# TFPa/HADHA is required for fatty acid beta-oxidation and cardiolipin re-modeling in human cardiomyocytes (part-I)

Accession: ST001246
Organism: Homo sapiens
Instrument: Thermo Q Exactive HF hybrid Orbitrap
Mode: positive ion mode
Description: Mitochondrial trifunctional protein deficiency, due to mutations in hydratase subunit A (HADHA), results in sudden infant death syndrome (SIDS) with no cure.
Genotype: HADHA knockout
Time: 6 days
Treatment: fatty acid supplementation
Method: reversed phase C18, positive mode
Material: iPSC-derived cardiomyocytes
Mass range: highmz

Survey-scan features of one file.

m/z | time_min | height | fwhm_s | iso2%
1354.895 | 6.20 | 1.5e5 | 4 | 66
1320.119 | 6.20 | 1.5e5 | 3 | 21
1349.809 | 6.20 | 1.4e5 | 4 | 29
1364.863 | 6.20 | 1.3e5 | 4 | -
1932.880 | 6.20 | 1.2e5 | 2 | -
1293.841 | 6.20 | 1.2e5 | 4 | -
1258.075 | 6.20 | 1.0e5 | 3 | -
1576.205 | 6.20 | 9.2e4 | 4 | -
1940.379 | 6.20 | 8.8e4 | 5 | -
1328.878 | 6.20 | 8.2e4 | 3 | -
1599.168 | 6.20 | 8.1e4 | 3 | -
1503.618 | 6.20 | 6.5e4 | 2 | -
1482.129 | 6.20 | 6.2e4 | 4 | -
1946.879 | 6.20 | 5.6e4 | 2 | -
1560.580 | 6.20 | 4.3e4 | 4 | -
1486.112 | 6.20 | 4.2e4 | 4 | -
1518.617 | 6.21 | 3.8e5 | 3 | 30
1522.620 | 6.21 | 3.5e5 | 4 | -
1910.895 | 6.21 | 2.9e5 | 4 | -
1911.396 | 6.21 | 2.7e5 | 3 | -
1526.617 | 6.21 | 2.4e5 | 4 | -
1914.890 | 6.21 | 2.1e5 | 4 | 75
1902.400 | 6.21 | 2.1e5 | 4 | -
1540.600 | 6.21 | 1.4e5 | 4 | -
1514.614 | 6.21 | 1.4e5 | 4 | 66
1879.901 | 6.21 | 1.2e5 | 4 | -
1876.404 | 6.21 | 1.1e5 | 3 | -
1511.627 | 6.21 | 1.0e5 | 2 | -
1507.627 | 6.21 | 8.8e4 | 3 | 50
1573.155 | 6.21 | 8.1e4 | 4 | -
1484.113 | 6.21 | 6.0e4 | 4 | -
1608.195 | 6.21 | 5.3e4 | 3 | -
1617.198 | 6.21 | 4.8e4 | 6 | -
1908.905 | 6.21 | 2.4e5 | 4 | -
1462.121 | 6.21 | 1.5e5 | 3 | 63
1924.396 | 6.21 | 1.2e5 | 5 | 95
1536.619 | 6.21 | 1.0e5 | 5 | -
1548.597 | 6.21 | 9.7e4 | 4 | -
1937.893 | 6.21 | 7.0e4 | 6 | -
1555.608 | 6.21 | 6.9e4 | 5 | -
1575.215 | 6.21 | 4.8e4 | 3 | -
1909.899 | 6.22 | 1.8e5 | 5 | -
1554.241 | 6.22 | 1.6e5 | 3 | -
1577.252 | 6.22 | 9.2e4 | 3 | 69
1598.175 | 6.22 | 6.7e4 | 5 | -
1553.598 | 6.22 | 6.5e4 | 5 | -
1948.882 | 6.22 | 5.4e4 | 5 | -
1908.403 | 6.23 | 2.8e5 | 4 | 82
1552.100 | 6.23 | 2.2e5 | 4 | -
1915.394 | 6.23 | 2.0e5 | 4 | -
1901.903 | 6.23 | 2.0e5 | 4 | -
1912.899 | 6.23 | 2.0e5 | 4 | -
1919.901 | 6.23 | 1.9e5 | 4 | 89
1925.884 | 6.23 | 1.6e5 | 4 | -
1920.400 | 6.23 | 1.5e5 | 4 | -
1934.898 | 6.23 | 1.2e5 | 3 | 79
1585.266 | 6.23 | 1.1e5 | 3 | -
1532.622 | 6.23 | 1.1e5 | 4 | -
1539.625 | 6.23 | 9.5e4 | 3 | -
1524.624 | 6.23 | 8.5e4 | 4 | -
1528.630 | 6.23 | 7.9e4 | 3 | -
1512.628 | 6.23 | 7.2e4 | 4 | -
1488.135 | 6.23 | 6.6e4 | 2 | -
1562.590 | 6.23 | 5.7e4 | 5 | -
1923.396 | 6.24 | 1.3e5 | 5 | -
1544.603 | 6.24 | 1.0e5 | 6 | -
1535.622 | 6.24 | 1.2e5 | 4 | -
1923.897 | 6.24 | 1.1e5 | 5 | 98
1546.616 | 6.24 | 8.8e4 | 4 | -
1935.398 | 6.24 | 7.3e4 | 3 | -
1549.603 | 6.24 | 6.6e4 | 5 | -
1942.879 | 6.24 | 6.3e4 | 3 | -
1599.241 | 6.24 | 6.1e4 | 2 | 104
1969.885 | 6.24 | 4.6e4 | 3 | -
1529.165 | 6.25 | 2.1e5 | 3 | -
1566.071 | 6.25 | 2.1e5 | 6 | -
1562.099 | 6.25 | 1.7e5 | 3 | -
1554.117 | 6.25 | 1.3e5 | 6 | -
1543.620 | 6.25 | 9.8e4 | 4 | -
1938.402 | 6.25 | 9.1e4 | 4 | -
1933.903 | 6.25 | 9.1e4 | 5 | -
1938.900 | 6.25 | 8.1e4 | 4 | 91
1944.398 | 6.25 | 8.1e4 | 3 | 68
1936.409 | 6.25 | 7.5e4 | 2 | -
1948.904 | 6.25 | 6.5e4 | 2 | 80
1954.878 | 6.25 | 6.3e4 | 4 | -
1607.246 | 6.25 | 6.2e4 | 3 | -
1955.392 | 6.25 | 5.7e4 | 3 | 108
1561.597 | 6.25 | 4.9e4 | 3 | -
1556.613 | 6.25 | 4.8e4 | 3 | 109
1565.601 | 6.25 | 4.6e4 | 4 | -
1214.767 | 6.25 | 4.5e4 | 2 | -
1621.233 | 6.25 | 4.2e4 | 3 | -
1979.880 | 6.25 | 4.0e4 | 4 | 68
1383.039 | 6.25 | 4.0e4 | 2 | -
1964.882 | 6.25 | 3.9e4 | 4 | -
1208.001 | 6.26 | 3.6e5 | 3 | 43
1556.148 | 6.26 | 2.5e5 | 3 | -
1564.127 | 6.26 | 1.7e5 | 3 | -
1385.866 | 6.26 | 1.4e5 | 4 | 42
